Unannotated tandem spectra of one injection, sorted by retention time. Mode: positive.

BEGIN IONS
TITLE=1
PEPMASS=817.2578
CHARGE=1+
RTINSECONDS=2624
184.068 37
185.003 5
199.007 17
537.413 6
599.643 19
600.585 48
630.611 10
631.675 39
632.615 100
645.611 15
675.629 8
676.825 9
741.720 7
756.851 7
759.238 7
785.831 7
798.656 54
799.605 43
END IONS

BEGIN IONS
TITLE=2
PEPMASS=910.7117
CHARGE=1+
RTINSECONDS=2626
283.067 17
431.115 21
577.553 20
649.562 25
650.602 76
701.380 16
725.672 56
791.449 37
792.652 18
816.688 27
823.573 43
824.560 31
831.652 21
848.581 28
850.607 23
852.520 36
892.527 100
893.643 34
END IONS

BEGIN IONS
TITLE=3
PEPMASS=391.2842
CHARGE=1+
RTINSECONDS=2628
113.074 42
148.991 100
167.028 19
233.159 2
251.231 1
259.825 1
261.027 21
279.120 98
279.893 2
289.268 1
328.266 1
331.308 1
333.204 1
346.318 2
373.364 8
374.328 1
END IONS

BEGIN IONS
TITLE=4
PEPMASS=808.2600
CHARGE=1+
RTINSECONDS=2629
183.984 33
282.979 3
419.258 5
433.092 5
505.000 5
507.122 6
622.664 7
623.497 100
624.599 3
666.656 7
667.621 37
720.584 5
723.518 3
745.349 12
748.565 5
749.540 10
789.657 27
790.584 31
END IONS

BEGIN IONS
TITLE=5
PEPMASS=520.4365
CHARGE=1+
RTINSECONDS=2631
155.122 19
169.089 11
184.087 11
271.140 9
390.285 15
419.365 12
432.324 11
439.300 16
447.309 18
457.245 23
460.372 9
461.512 10
462.313 16
475.263 100
485.324 9
502.224 68
503.358 62
504.220 23
END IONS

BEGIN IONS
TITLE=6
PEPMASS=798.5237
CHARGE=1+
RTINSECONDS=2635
183.979 40
221.919 6
416.377 7
459.278 30
460.308 38
496.373 10
591.975 3
599.504 47
613.560 31
626.535 5
657.724 13
697.636 6
700.641 5
739.595 12
755.545 6
763.703 4
780.536 100
781.617 5
END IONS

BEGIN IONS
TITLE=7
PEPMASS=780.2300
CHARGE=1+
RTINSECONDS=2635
95.086 3
100.112 7
109.102 3
121.962 2
125.000 4
146.981 4
184.073 100
185.077 11
198.974 20
329.315 2
358.688 2
393.300 26
563.505 10
575.509 2
597.475 3
639.491 3
679.383 3
735.455 2
END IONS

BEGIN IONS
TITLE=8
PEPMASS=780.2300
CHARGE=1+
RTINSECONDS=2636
184.008 21
199.006 4
373.176 5
392.370 6
418.400 6
419.347 7
506.091 5
507.087 5
563.542 96
593.451 5
622.536 5
638.654 12
639.536 100
721.515 12
735.510 14
745.053 28
761.764 11
762.551 19
END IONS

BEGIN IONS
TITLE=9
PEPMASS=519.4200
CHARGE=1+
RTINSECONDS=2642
239.193 8
281.259 11
313.282 10
327.242 8
415.172 10
438.444 8
445.437 14
456.356 14
459.454 22
461.437 20
473.365 18
474.278 71
475.173 8
491.559 7
500.535 13
501.488 100
502.422 28
503.146 43
END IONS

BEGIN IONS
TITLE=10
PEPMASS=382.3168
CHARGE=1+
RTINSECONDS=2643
103.012 100
123.103 1
175.044 45
193.059 1
197.133 2
252.230 2
279.165 2
284.199 2
322.261 2
325.229 2
326.232 10
327.057 2
337.162 30
338.220 3
346.243 4
347.264 3
364.227 19
365.265 12
END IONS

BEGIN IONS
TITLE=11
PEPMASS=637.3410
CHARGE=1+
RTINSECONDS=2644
184.074 3
239.026 1
243.016 2
255.078 2
281.130 4
311.141 10
337.024 3
337.193 6
353.186 2
367.203 17
375.112 8
385.214 4
393.087 6
427.282 1
431.174 59
525.180 17
581.242 36
637.342 100
END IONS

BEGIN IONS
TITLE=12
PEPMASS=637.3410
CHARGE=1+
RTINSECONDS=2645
229.140 6
285.183 5
297.059 11
337.250 5
353.147 18
367.248 12
375.082 42
376.129 5
385.253 4
431.153 100
432.217 11
577.527 5
581.254 87
582.230 6
591.705 5
618.699 5
619.476 11
620.430 7
END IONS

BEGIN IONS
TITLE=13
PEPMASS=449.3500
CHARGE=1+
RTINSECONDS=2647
85.094 21
86.076 10
99.097 18
100.085 10
141.083 65
142.088 51
143.108 13
148.963 7
150.103 6
289.176 39
290.162 79
291.149 100
307.121 4
308.198 17
309.195 19
393.228 3
404.336 5
431.494 9
END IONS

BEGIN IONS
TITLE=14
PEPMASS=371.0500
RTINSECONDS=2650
128.971 11
147.054 10
195.063 22
241.086 12
252.979 3
259.118 41
268.228 3
268.992 4
294.971 14
311.026 11
313.036 2
325.291 4
326.265 4
328.960 100
329.906 3
353.113 24
354.149 2
355.075 40
END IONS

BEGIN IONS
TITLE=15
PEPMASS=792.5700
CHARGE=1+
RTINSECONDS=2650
95.086 5
109.101 3
121.101 2
123.117 3
125.000 3
131.086 2
133.102 3
184.073 100
198.975 11
263.240 3
313.274 3
337.273 2
339.288 2
341.308 2
509.202 3
575.504 45
607.560 5
651.535 9
END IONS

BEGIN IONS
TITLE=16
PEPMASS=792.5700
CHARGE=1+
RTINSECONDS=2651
184.055 7
385.349 3
437.250 18
463.312 3
575.578 100
605.619 8
606.731 12
607.625 62
608.469 2
621.623 4
651.618 78
694.608 3
728.941 3
734.698 2
747.684 3
774.723 9
775.682 5
792.571 10
END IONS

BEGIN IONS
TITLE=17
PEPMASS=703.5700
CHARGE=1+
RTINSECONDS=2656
184.021 100
184.996 28
185.996 10
644.422 4
685.591 20
686.524 1
END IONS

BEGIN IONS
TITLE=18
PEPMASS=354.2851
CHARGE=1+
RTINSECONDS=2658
103.061 100
175.020 75
266.918 5
291.150 1
296.162 1
309.189 4
336.177 8
337.145 35
337.869 1
END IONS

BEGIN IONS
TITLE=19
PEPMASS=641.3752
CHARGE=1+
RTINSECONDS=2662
194.973 100
283.302 4
456.421 8
495.422 9
511.288 3
517.445 34
518.453 4
549.609 4
560.613 6
567.459 4
578.496 11
583.461 8
596.303 4
597.678 5
609.418 4
622.602 5
623.437 23
624.391 6
END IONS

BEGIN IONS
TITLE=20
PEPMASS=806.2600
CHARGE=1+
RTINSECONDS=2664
184.001 51
281.024 16
373.131 16
429.140 14
431.173 21
447.175 16
503.194 18
505.125 36
620.683 20
621.512 41
665.609 35
719.583 26
724.767 21
743.120 45
746.621 17
747.618 19
787.605 37
788.583 100
END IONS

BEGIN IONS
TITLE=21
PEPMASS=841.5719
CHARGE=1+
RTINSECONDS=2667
184.083 2
625.643 10
655.596 8
656.679 7
657.655 100
658.554 2
701.781 2
702.592 3
723.659 5
724.668 2
755.635 3
757.722 3
782.680 3
783.597 2
806.764 3
810.644 2
824.646 15
825.717 4
END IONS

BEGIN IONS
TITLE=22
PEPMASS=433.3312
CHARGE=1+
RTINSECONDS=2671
85.088 30
99.065 15
127.032 60
141.069 62
148.943 28
210.921 4
275.044 100
289.047 94
293.093 25
307.140 27
318.971 7
320.882 44
322.963 27
323.812 4
345.162 4
388.285 5
415.327 19
416.234 3
END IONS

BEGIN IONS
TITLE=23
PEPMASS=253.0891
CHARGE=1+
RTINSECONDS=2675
123.074 5
125.153 3
139.140 3
151.179 7
168.998 5
175.127 5
177.069 5
183.175 4
193.023 20
195.056 76
197.149 7
207.176 13
211.015 83
211.970 4
217.223 15
225.240 4
235.145 100
235.992 4
END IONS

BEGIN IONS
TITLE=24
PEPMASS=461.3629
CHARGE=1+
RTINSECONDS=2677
85.077 42
97.080 5
99.061 45
113.066 2
141.067 92
148.909 9
154.054 2
155.072 51
167.013 10
288.991 100
302.114 5
303.115 70
307.147 96
308.018 4
321.143 75
321.764 3
373.391 2
443.362 6
END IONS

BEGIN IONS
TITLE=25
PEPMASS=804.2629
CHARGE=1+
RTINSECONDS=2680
183.953 47
280.991 64
297.040 25
341.067 27
355.018 49
371.096 75
429.156 63
444.460 20
445.121 51
503.182 100
519.053 35
605.634 20
619.630 70
663.554 92
741.149 86
745.625 23
785.671 33
786.565 94
END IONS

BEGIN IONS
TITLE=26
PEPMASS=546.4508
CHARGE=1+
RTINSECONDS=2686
187.242 2
289.132 2
361.316 3
416.417 2
435.331 2
447.352 100
448.483 2
459.285 2
465.423 2
483.304 8
486.226 3
487.265 2
488.316 3
489.308 2
501.368 3
511.204 2
528.380 19
529.360 28
END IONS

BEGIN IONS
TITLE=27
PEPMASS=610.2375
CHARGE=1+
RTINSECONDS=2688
104.107 29
105.110 6
149.045 15
184.073 64
185.077 13
186.077 3
221.084 28
239.095 11
267.000 4
281.051 13
285.010 29
299.062 16
344.976 5
355.070 100
400.985 12
415.037 10
418.995 6
591.459 5
END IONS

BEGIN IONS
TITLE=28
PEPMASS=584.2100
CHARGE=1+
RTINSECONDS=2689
163.060 1
237.079 100
238.080 33
239.076 54
311.099 6
312.099 3
313.095 6
END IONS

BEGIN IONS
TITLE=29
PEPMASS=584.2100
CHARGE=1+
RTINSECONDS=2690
237.019 15
237.997 6
239.035 12
311.082 2
312.120 1
313.074 2
371.099 2
372.126 1
373.080 4
533.338 1
535.112 100
536.089 1
END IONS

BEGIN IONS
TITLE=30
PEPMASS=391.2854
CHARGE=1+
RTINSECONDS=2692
71.097 13
113.078 35
148.973 100
166.989 19
233.162 1
247.156 1
261.017 22
279.113 97
279.974 1
328.238 1
331.327 1
346.144 1
373.308 6
374.319 1
END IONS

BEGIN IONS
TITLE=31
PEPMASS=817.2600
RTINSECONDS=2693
183.998 54
185.055 8
198.913 8
600.601 15
630.727 9
631.672 44
632.561 100
645.648 17
675.558 14
676.681 7
688.471 9
743.643 8
757.563 22
759.679 8
773.605 7
785.527 7
798.561 77
799.572 84
END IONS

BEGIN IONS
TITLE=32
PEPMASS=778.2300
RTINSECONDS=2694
184.024 100
361.361 35
387.309 5
388.435 12
389.372 6
390.398 15
391.280 17
418.250 78
503.142 6
504.188 6
505.160 13
636.664 11
637.690 28
715.605 6
719.628 6
743.143 38
759.659 23
760.599 57
END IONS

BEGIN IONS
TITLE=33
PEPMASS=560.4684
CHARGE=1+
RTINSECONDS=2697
261.998 5
346.335 5
387.303 5
403.439 5
420.220 11
429.288 13
430.392 8
461.403 100
464.904 8
479.359 7
481.488 5
497.397 21
502.311 10
515.428 40
524.719 9
542.464 39
543.471 33
551.635 9
END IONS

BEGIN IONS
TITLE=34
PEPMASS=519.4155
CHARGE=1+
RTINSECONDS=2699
213.126 6
281.008 16
296.162 8
333.366 7
355.408 5
360.369 5
415.255 6
416.144 8
429.106 11
459.173 13
461.261 11
473.350 15
474.356 35
475.233 9
500.527 32
501.393 100
502.366 36
503.136 30
END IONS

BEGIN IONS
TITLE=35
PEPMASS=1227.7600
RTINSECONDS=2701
415.120 32
768.385 18
821.576 28
843.472 12
877.297 20
907.717 28
928.943 16
934.640 28
957.405 30
1030.530 15
1042.902 24
1082.160 15
1105.026 14
1119.457 12
1151.974 21
1170.077 19
1199.706 18
1209.828 100
END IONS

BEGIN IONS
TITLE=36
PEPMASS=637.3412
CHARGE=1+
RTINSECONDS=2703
281.153 3
311.184 5
315.169 2
319.080 2
337.201 6
353.176 6
367.199 14
368.302 2
375.096 42
376.062 4
385.326 5
417.151 5
431.186 100
432.163 13
579.474 2
581.257 27
605.359 2
619.533 4
END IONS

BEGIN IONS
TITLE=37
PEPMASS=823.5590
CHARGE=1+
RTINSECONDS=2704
104.107 14
109.102 3
120.966 8
146.983 3
184.073 100
185.077 11
206.055 7
222.014 45
305.981 91
335.846 3
370.335 4
385.276 4
538.466 4
551.256 3
602.522 5
613.299 3
640.511 3
646.458 9
END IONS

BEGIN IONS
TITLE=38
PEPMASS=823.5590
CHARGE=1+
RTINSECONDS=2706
184.047 41
221.983 23
305.953 65
385.426 25
624.602 14
628.806 16
638.579 45
682.747 10
721.672 18
722.547 13
725.622 10
763.646 13
764.736 24
765.623 13
778.520 22
787.630 13
805.547 100
806.624 23
END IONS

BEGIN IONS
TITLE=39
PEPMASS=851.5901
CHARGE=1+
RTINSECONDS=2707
293.295 1
311.271 2
324.260 31
325.211 1
385.344 19
465.255 2
496.352 4
566.292 25
607.524 100
608.466 2
666.592 3
764.531 1
788.514 2
792.585 4
793.635 1
806.506 30
807.214 1
833.719 5
END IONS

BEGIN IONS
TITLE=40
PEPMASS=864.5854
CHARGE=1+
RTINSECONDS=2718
258.034 18
324.271 11
591.567 11
601.542 13
607.602 37
665.599 13
679.660 100
723.642 15
724.543 32
763.642 16
777.638 20
801.075 36
804.658 12
805.673 21
806.544 11
832.615 40
846.664 45
847.662 19
END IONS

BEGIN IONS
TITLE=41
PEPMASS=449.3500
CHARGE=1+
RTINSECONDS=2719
85.070 18
99.065 21
141.094 74
142.092 56
143.164 14
149.038 9
150.029 9
289.219 41
290.157 100
291.153 99
307.321 8
308.238 18
309.265 29
389.339 5
393.103 5
404.347 7
431.387 26
432.189 5
END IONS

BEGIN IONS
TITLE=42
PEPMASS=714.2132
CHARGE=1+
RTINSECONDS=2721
154.966 21
211.070 25
265.195 28
303.288 25
355.048 84
371.027 100
375.304 30
393.288 45
394.220 15
401.246 18
429.150 9
449.285 14
450.233 11
507.218 9
577.544 74
578.635 40
669.486 35
696.673 20
END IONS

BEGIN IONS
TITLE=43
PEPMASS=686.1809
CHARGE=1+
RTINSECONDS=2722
149.045 9
184.073 6
221.084 7
223.064 22
225.044 13
266.999 7
281.052 20
285.010 31
299.062 23
341.018 16
343.016 12
355.070 100
357.067 8
359.029 24
360.032 8
361.026 17
429.089 8
431.088 6
END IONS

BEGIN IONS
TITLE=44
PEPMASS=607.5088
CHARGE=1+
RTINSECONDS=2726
195.111 6
265.211 6
267.236 12
279.184 100
291.277 7
413.336 11
515.507 6
533.432 16
547.627 8
548.529 6
549.410 8
551.424 14
561.715 6
562.541 5
563.433 6
571.558 6
589.500 70
590.466 77
END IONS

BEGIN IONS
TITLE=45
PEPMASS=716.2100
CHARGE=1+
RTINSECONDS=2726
95.086 3
109.873 3
143.083 3
155.010 21
184.073 100
189.913 3
211.037 4
268.859 3
317.890 3
320.800 3
375.299 2
437.703 3
571.908 3
657.641 3
END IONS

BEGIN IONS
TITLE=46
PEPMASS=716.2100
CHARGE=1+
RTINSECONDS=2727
184.024 88
353.352 24
355.104 55
356.233 19
357.117 76
371.164 67
372.073 47
373.080 100
447.150 17
575.482 25
579.808 25
609.348 15
656.584 31
657.528 38
658.376 13
671.439 22
698.423 94
699.426 25
END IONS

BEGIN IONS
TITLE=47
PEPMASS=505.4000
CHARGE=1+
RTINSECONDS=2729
179.206 7
195.000 9
281.182 33
282.205 18
283.087 7
417.132 24
431.272 9
442.443 10
447.333 15
459.318 10
460.354 100
462.283 10
469.650 12
486.819 15
487.449 36
488.367 19
489.142 11
496.968 19
END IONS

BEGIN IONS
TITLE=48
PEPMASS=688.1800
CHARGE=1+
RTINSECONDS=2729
184.072 8
223.064 33
224.064 8
225.057 14
281.052 20
282.052 7
283.047 16
285.010 39
286.010 14
287.006 21
299.062 28
300.062 13
341.014 7
355.070 77
356.070 43
357.068 100
359.025 12
361.025 15
END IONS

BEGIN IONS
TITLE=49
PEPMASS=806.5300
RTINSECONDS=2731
183.958 23
431.137 6
505.102 9
515.514 7
533.562 15
589.583 19
607.542 100
608.473 7
621.521 23
625.549 14
665.573 10
687.524 10
705.513 22
719.486 14
743.031 10
747.473 10
788.527 98
789.472 8
END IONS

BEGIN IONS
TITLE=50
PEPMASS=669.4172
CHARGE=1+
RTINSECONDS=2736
431.022 22
432.049 79
474.161 21
484.413 22
503.148 25
504.219 74
521.197 12
522.059 18
563.023 16
564.180 100
571.557 26
606.628 25
611.387 26
613.240 28
623.557 10
624.486 17
650.532 13
651.581 27
END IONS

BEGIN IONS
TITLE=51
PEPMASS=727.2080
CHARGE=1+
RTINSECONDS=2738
184.025 2
487.286 2
521.518 2
543.527 15
544.480 9
607.659 1
628.610 2
629.574 13
667.484 100
668.469 68
669.407 2
682.511 4
709.630 2
END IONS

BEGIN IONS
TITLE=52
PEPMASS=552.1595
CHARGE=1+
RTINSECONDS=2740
237.037 100
237.913 2
239.201 2
503.108 23
507.477 5
533.500 3
534.928 26
END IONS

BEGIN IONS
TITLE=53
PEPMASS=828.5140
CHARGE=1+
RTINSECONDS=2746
183.937 3
221.911 62
487.270 4
588.372 16
589.378 2
607.533 12
629.531 12
630.498 1
634.417 2
643.546 6
727.496 100
728.481 9
741.592 3
768.435 3
769.484 6
796.608 2
809.718 2
810.637 31
END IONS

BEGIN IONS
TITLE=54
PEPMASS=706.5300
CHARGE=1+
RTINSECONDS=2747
184.014 100
185.016 27
186.013 13
661.672 2
688.613 3
END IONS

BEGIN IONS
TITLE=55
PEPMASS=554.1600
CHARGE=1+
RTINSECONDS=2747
95.086 8
97.101 5
98.032 4
101.060 4
109.100 4
134.041 4
135.127 4
199.166 5
215.114 4
226.007 4
232.041 4
232.049 4
237.079 100
238.080 29
239.076 66
255.231 6
322.383 5
420.078 4
END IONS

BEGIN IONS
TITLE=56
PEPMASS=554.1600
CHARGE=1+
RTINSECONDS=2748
236.998 100
238.003 47
239.015 65
239.898 4
255.248 2
327.233 2
449.466 2
473.316 4
491.452 9
496.238 3
504.227 4
505.069 47
505.785 2
508.545 5
509.426 13
535.340 7
536.509 32
537.190 37
END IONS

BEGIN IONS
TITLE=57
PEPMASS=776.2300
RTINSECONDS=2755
183.999 54
185.071 5
280.982 7
297.247 5
355.203 5
371.148 9
387.287 45
390.255 100
392.246 4
429.091 9
445.095 7
503.188 11
591.691 12
635.584 35
717.607 12
741.204 25
757.656 10
758.585 67
END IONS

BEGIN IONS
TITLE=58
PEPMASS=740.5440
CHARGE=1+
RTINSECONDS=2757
303.310 2
361.392 1
364.320 1
377.293 4
467.545 1
599.564 18
604.634 4
617.453 1
639.454 13
647.492 5
677.596 2
681.559 3
682.727 1
684.557 1
695.463 100
696.377 2
722.498 10
723.543 2
END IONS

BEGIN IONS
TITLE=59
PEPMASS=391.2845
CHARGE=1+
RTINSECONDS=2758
113.079 34
148.955 100
166.975 21
233.128 2
261.001 25
265.131 3
279.095 100
279.943 1
303.285 1
307.221 1
328.236 2
331.212 1
333.381 2
346.287 2
373.264 8
374.256 2
END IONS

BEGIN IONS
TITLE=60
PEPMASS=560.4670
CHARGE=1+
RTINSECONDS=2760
135.106 4
197.068 5
403.326 5
443.281 8
460.032 6
461.371 100
462.432 9
479.413 6
486.393 8
489.353 4
497.328 12
498.459 4
500.432 10
502.173 5
503.213 4
515.332 20
542.512 37
543.479 19
END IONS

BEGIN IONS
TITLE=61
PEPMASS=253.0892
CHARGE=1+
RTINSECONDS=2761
113.116 4
119.134 3
123.131 5
137.157 2
139.166 5
147.162 6
151.176 6
165.138 4
169.008 4
175.095 5
177.058 4
193.091 16
195.016 72
207.219 12
210.946 100
217.191 16
235.182 79
236.187 3
END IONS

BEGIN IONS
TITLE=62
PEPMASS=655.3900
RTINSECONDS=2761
91.054 42
95.086 100
97.102 38
105.070 41
109.101 83
119.086 67
133.101 69
155.135 28
162.097 29
166.182 30
220.946 31
224.163 33
430.122 28
555.115 36
END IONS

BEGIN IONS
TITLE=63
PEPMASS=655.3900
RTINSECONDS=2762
194.964 100
203.059 14
315.220 12
341.240 12
356.067 15
371.375 25
578.081 20
579.603 13
592.689 37
595.440 22
597.470 25
598.510 13
599.401 45
610.259 40
611.323 15
637.421 80
638.347 37
639.150 18
END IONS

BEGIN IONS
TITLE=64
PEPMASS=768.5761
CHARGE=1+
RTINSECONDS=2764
95.086 5
97.101 2
109.101 4
123.117 3
137.133 2
184.073 5
198.974 30
199.978 2
216.985 2
221.227 1
239.237 8
313.274 16
437.204 1
489.260 2
490.263 2
511.240 3
512.244 2
551.503 100
END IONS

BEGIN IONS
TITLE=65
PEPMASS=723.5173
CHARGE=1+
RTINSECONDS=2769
129.057 3
131.085 3
136.913 2
146.982 15
148.998 4
184.073 39
185.077 7
225.163 3
244.212 3
266.282 6
303.208 3
359.257 8
360.261 11
364.263 6
365.266 4
540.474 100
597.488 4
664.468 28
END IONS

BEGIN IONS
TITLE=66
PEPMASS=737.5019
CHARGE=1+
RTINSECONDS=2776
118.050 9
125.000 8
146.057 3
184.073 100
185.077 27
186.077 13
191.110 3
215.921 2
225.790 3
229.001 3
236.175 2
378.280 3
411.166 3
551.653 2
565.497 6
576.720 3
617.353 3
737.497 7
END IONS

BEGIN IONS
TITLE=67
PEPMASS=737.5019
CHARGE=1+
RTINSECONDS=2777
184.039 21
185.007 7
552.611 12
565.500 17
595.699 15
596.522 100
607.388 3
620.643 5
639.604 4
656.572 5
673.472 4
677.504 5
679.610 7
692.576 6
702.665 3
705.530 6
719.411 24
720.389 3
END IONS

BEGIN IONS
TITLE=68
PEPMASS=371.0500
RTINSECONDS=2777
116.968 15
118.984 2
159.015 3
161.031 2
192.897 2
195.036 100
252.955 2
268.950 8
295.002 2
310.997 10
329.008 11
353.044 5
371.055 6
END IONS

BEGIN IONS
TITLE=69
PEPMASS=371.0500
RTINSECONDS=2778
129.010 8
147.013 8
161.051 4
195.047 28
237.103 4
241.155 10
259.164 30
268.993 4
294.988 12
311.055 10
313.122 3
325.311 5
326.229 5
329.014 100
352.326 3
353.125 26
354.113 3
355.103 23
END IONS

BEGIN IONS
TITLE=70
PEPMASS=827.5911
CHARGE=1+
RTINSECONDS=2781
93.070 3
95.086 3
97.065 2
102.055 100
107.086 2
109.101 2
119.086 2
121.101 4
133.101 2
135.117 2
184.073 26
185.077 2
243.995 4
279.268 10
305.981 3
324.289 3
644.470 2
794.472 2
END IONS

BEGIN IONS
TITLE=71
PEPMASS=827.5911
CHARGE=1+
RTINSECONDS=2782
183.980 2
269.242 2
287.254 1
305.936 1
324.262 27
361.253 16
441.286 3
496.305 7
541.134 2
542.291 34
583.497 100
584.377 3
642.764 2
764.709 2
767.491 6
768.453 4
782.474 29
809.594 35
END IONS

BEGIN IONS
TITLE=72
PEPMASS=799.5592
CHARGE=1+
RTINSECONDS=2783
184.060 38
363.247 8
525.282 12
543.464 9
552.596 32
581.453 19
585.606 10
609.477 8
614.638 48
616.526 8
658.745 8
725.506 12
740.491 20
741.520 33
743.559 29
756.450 11
781.657 100
782.624 12
END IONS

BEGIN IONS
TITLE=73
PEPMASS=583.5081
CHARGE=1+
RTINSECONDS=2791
203.124 15
269.179 26
271.328 12
277.265 8
279.215 100
281.256 6
285.179 14
401.315 5
425.439 11
491.500 31
509.584 22
520.467 15
525.356 7
534.207 5
538.506 6
547.446 10
565.459 47
566.391 6
END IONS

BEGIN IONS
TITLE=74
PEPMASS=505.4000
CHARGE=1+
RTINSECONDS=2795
280.985 37
282.017 21
283.096 44
342.094 7
342.987 8
415.152 10
417.007 28
442.218 13
445.344 15
447.350 16
459.274 12
460.267 100
461.354 11
469.453 11
487.342 82
488.244 25
489.069 13
496.883 6
END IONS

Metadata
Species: Mus musculus
Acquired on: LTQ Orbitrap Velos
Time: 1 days
Material: lung
Method: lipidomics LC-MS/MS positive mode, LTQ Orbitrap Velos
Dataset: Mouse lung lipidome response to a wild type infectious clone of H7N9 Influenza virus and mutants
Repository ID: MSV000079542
